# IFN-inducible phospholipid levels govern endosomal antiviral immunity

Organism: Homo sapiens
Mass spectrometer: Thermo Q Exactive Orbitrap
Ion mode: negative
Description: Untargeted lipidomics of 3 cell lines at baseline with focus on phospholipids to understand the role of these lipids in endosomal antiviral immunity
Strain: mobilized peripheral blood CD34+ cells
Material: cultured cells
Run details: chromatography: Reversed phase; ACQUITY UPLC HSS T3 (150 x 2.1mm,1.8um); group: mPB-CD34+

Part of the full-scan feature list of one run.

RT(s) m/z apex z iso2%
753 193.839 9.1e3 - -
753 224.872 9.0e3 - -
753 701.597 8.6e3 - -
755 199.850 3.2e4 - -
755 796.601 1.5e4 - -
755 862.656 1.1e4 - -
755 211.171 9.7e3 - -
755 700.532 8.2e3 - -
756 567.393 1.7e4 - -
756 699.445 1.1e4 - -
756 248.081 9.2e3 - -
757 710.669 1.6e4 - -
757 533.408 9.4e3 - -
757 675.395 9.2e3 - -
757 296.224 8.4e3 - -
759 481.428 1.3e4 - -
759 431.198 8.7e3 - -
760 869.570 2.9e4 1 -
760 939.635 2.6e4 1 -
760 295.139 1.4e4 - -
760 469.268 1.0e4 - -
760 163.087 9.3e3 - -
760 167.082 9.0e3 - -
762 843.555 2.6e4 1 -
762 176.083 1.2e4 - -
762 842.549 1.1e4 - -
762 241.120 9.8e3 - -
762 151.039 7.8e3 - -
763 777.595 2.6e4 - -
763 849.505 1.8e4 - -
763 154.050 1.3e4 - -
763 827.523 1.1e4 - -
764 841.583 2.2e4 - -
764 832.514 1.3e4 - -
764 645.533 1.1e4 - -
764 881.612 8.6e3 - -
766 878.598 2.2e4 - -
766 151.087 1.1e4 - -
766 307.079 8.5e3 - -
766 418.216 7.9e3 - -
